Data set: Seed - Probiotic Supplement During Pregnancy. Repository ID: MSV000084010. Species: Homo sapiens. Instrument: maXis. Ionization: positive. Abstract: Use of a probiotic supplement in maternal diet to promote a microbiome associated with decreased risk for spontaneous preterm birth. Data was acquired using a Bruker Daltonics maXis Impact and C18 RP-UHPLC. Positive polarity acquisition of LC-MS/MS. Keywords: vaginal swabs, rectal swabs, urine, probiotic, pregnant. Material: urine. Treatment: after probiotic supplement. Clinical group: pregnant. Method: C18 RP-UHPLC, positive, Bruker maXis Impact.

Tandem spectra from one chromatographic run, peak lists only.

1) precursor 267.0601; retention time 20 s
83.063 / 53, 91.053 / 65, 95.061 / 67, 110.072 / 456, 116.072 / 52, 119.049 / 218, 121.041 / 48, 122.024 / 66
122.071 / 111, 123.045 / 326, 136.064 / 999, 137.048 / 599, 137.077 / 114, 139.052 / 62, 145.051 / 50, 147.044 / 124
153.012 / 48, 156.078 / 235, 164.082 / 71, 165.056 / 356, 169.035 / 146, 182.080 / 179

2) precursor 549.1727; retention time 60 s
132.082 / 23, 144.082 / 26, 146.061 / 146, 159.092 / 29, 188.072 / 999, 189.075 / 135, 205.098 / 178, 206.100 / 33
213.016 / 21

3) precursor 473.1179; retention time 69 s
151.042 / 110, 220.031 / 60, 248.054 / 999, 249.058 / 118, 250.060 / 25, 300.041 / 39, 327.119 / 49, 345.134 / 50

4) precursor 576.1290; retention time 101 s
174.025 / 349, 175.029 / 64, 192.034 / 251, 210.046 / 236, 218.013 / 999, 228.055 / 91, 236.024 / 753, 237.026 / 63
254.035 / 679, 255.035 / 89, 272.042 / 125, 309.092 / 120, 310.098 / 56, 327.103 / 337, 345.114 / 190, 353.082 / 126
354.087 / 76, 371.094 / 89, 397.072 / 754, 398.081 / 126, 415.082 / 506, 416.079 / 92

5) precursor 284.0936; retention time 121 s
91.055 / 999, 97.991 / 203, 116.002 / 76, 123.052 / 73, 124.008 / 238, 130.050 / 131, 142.018 / 230, 151.051 / 165
159.043 / 77, 169.062 / 140, 185.024 / 319, 188.039 / 157, 192.037 / 93, 203.035 / 166, 206.048 / 94, 218.052 / 155
221.047 / 94, 236.061 / 88, 259.077 / 683, 260.062 / 85, 270.076 / 171, 277.086 / 228

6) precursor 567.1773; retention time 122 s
188.044 / 50, 192.034 / 39, 209.063 / 34, 248.063 / 28, 259.076 / 999, 260.081 / 142, 277.088 / 668, 278.089 / 103
281.078 / 39, 287.102 / 62, 295.099 / 29, 303.066 / 91, 309.087 / 53, 312.072 / 49, 321.072 / 29, 344.130 / 184
345.130 / 70, 395.130 / 30, 431.128 / 27, 435.125 / 31, 479.198 / 101, 567.172 / 114

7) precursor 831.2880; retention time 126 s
259.076 / 394, 277.087 / 454, 278.091 / 69, 287.102 / 117, 303.062 / 59, 309.084 / 488, 312.065 / 73, 344.130 / 258
345.127 / 99, 395.127 / 62, 449.135 / 42, 462.177 / 99, 479.196 / 144, 480.204 / 46, 523.183 / 134, 524.185 / 46
567.176 / 999, 568.177 / 277, 569.181 / 128, 589.157 / 77, 595.179 / 60, 611.147 / 43

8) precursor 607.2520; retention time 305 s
315.122 / 999, 316.124 / 230, 317.127 / 29, 486.255 / 28, 541.275 / 109, 542.276 / 32, 544.214 / 23, 604.257 / 21

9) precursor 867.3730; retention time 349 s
437.195 / 25, 453.168 / 999, 454.172 / 281, 455.169 / 109

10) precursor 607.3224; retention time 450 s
605.314 / 99, 607.325 / 999

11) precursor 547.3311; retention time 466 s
263.050 / 97, 319.112 / 341, 320.113 / 59, 375.173 / 999, 376.178 / 295, 377.177 / 25, 431.237 / 440, 432.238 / 80
453.217 / 30, 487.296 / 151, 488.299 / 53, 509.280 / 385, 510.288 / 52

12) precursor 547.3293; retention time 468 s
263.049 / 45, 319.110 / 282, 320.116 / 67, 375.174 / 999, 376.176 / 228, 377.195 / 32, 431.237 / 318, 432.241 / 90
487.301 / 121, 488.300 / 34, 509.280 / 290, 510.282 / 76

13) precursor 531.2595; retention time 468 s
319.110 / 72, 375.172 / 186, 431.234 / 52, 487.317 / 24, 531.263 / 999

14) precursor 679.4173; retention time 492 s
677.407 / 68, 679.416 / 999

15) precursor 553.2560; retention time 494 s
419.188 / 39, 550.629 / 511, 551.633 / 240, 553.254 / 999

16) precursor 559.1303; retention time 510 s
224.879 / 38, 559.132 / 999

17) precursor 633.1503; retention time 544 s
184.890 / 11, 223.066 / 10, 282.051 / 9, 287.015 / 9, 301.062 / 9, 355.074 / 17, 356.071 / 17, 357.068 / 34
359.066 / 8, 633.150 / 999

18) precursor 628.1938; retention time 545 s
73.047 / 150, 91.059 / 73, 167.060 / 105, 223.065 / 542, 224.068 / 82, 225.048 / 97, 267.002 / 180, 281.053 / 180
285.010 / 314, 286.010 / 137, 299.064 / 542, 300.067 / 72, 341.019 / 108, 355.070 / 999, 356.072 / 420, 357.069 / 207
359.031 / 214, 360.029 / 78, 371.103 / 345, 372.102 / 164, 373.098 / 79, 429.090 / 132

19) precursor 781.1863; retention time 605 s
73.047 / 23, 190.906 / 44, 223.076 / 27, 224.068 / 24, 281.051 / 36, 284.816 / 31, 285.016 / 25, 297.084 / 43
299.058 / 53, 342.021 / 31, 355.069 / 72, 356.069 / 35, 357.064 / 72, 358.070 / 24, 359.032 / 29, 361.033 / 32
373.102 / 23, 781.191 / 999

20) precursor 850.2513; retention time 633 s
149.047 / 60, 223.066 / 225, 225.052 / 64, 267.001 / 79, 281.053 / 151, 285.011 / 142, 297.084 / 66, 299.064 / 315
300.064 / 97, 341.018 / 149, 355.071 / 999, 356.072 / 369, 357.069 / 214, 359.031 / 232, 360.031 / 77, 371.103 / 371
372.106 / 102, 373.096 / 87, 429.090 / 208, 430.090 / 114, 431.084 / 84, 445.119 / 118

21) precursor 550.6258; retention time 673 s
117.959 / 69, 298.353 / 39, 550.627 / 999

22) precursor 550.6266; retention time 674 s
298.359 / 47, 550.631 / 999

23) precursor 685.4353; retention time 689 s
685.435 / 999
